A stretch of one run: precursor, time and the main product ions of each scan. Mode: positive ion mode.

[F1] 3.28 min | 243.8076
**Tall** 160.113,187.124,215.119,228.100

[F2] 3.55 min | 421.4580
**Tall** 211.144
**Medium** 212.147
**Short** 183.150,227.105,238.153,285.175,306.107,349.710,373.226,401.216

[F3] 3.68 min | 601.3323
**Tall** 599.329
**Medium** 314.169,439.244,474.208,499.258,601.334
**Short** 183.124,211.144,217.118,223.118,320.171,440.247,499.760,502.273

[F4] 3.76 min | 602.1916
**Tall** 541.813,599.329,600.332
**Medium** 211.145,314.171,439.244,502.277,542.313
**Short** 223.119,244.128,321.712,434.270,440.248,474.205

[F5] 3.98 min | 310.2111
**Tall** 213.160,244.130

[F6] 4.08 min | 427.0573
**Tall** 169.134,183.150,197.128,211.144,212.147,215.139,310.213,312.192,413.731
**Medium** 198.131,311.214,313.194,414.234,425.276

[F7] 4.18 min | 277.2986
**Tall** 167.081,183.149,184.109,195.076,211.144,212.103,229.155,239.138,254.167,263.138
**Medium** 220.144,230.112,264.135,267.133

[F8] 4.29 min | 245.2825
**Tall** 154.074,172.112,217.133
**Medium** 189.139,199.121,218.138,228.103

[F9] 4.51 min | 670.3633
**Tall** 212.103,229.155,440.251,441.253
**Medium** 201.124,213.106,229.118,230.158,309.147,326.171,343.198,423.223,651.333,668.361

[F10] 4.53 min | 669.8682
**Tall** 212.103,229.155,440.251,441.253
**Medium** 201.123,213.106,230.158,309.148,326.171,343.198,423.223,440.214,668.360
**Short** 651.333

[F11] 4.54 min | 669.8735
**Tall** 212.103,229.155,440.251,441.253
**Medium** 213.106,229.118,230.157,326.171,343.197,423.223,440.213,651.333,668.362
**Short** 309.148

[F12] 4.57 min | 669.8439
**Tall** 212.103,229.155,440.250,441.252
**Medium** 201.124,213.105,230.158,309.147,326.171,334.683,343.197,377.221,423.222,440.213

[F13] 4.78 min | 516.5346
**Tall** 215.139,439.292,440.294
**Medium** 155.082,216.141,284.138,342.235,419.726,420.230,420.725,441.298
**Short** 213.125,302.151,431.222

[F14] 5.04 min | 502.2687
**Tall** 197.128,215.138,272.160,292.128,421.171,483.285
**Medium** 181.097,254.149,258.109,264.133,273.163,275.103,310.213,483.789

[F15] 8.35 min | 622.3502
**Tall** 215.021,217.015,225.056,242.060,243.063,260.071,263.078,285.077,303.088,304.092,305.089,307.086,387.203,618.340

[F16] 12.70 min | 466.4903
**Tall** 294.279,295.282,325.274,326.277
**Medium** 216.062,454.295
**Short** 251.239,296.279

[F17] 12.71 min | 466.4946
**Tall** 294.279,295.283,325.273,326.276
**Short** 216.064,233.231,251.236,296.287,327.280

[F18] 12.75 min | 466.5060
**Tall** 294.279,295.282,325.274
**Medium** 326.276

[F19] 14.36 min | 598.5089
**Tall** 245.226,263.237,281.247,282.250,299.258
**Medium** 155.146,235.241,246.231,253.255,264.242,298.245,301.144,321.239,579.497

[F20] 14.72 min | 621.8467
**Tall** 322.272
**Medium** 300.291,323.275
**Short** 301.293,324.279

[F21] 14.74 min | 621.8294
**Tall** 322.272
**Medium** 300.290,323.275
**Short** 301.293,324.279

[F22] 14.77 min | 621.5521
**Tall** 322.271,323.275
**Medium** 300.289

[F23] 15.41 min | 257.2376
**Tall** 219.210,237.221,255.232
**Medium** 163.147,238.222

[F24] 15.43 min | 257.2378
**Tall** 237.222,255.233
**Medium** 163.147,219.210,220.212,238.228
**Short** 181.160

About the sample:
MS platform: maXis 4G
Sample: method: SPL-MS2; run type: blank
Project: Sorangium cellulosum So ce38 and So ceGT47, various media, auto-MS2 and SPL-MS2
Keywords: myxobacteria, Sorangium cellulosum, SPL-MS2
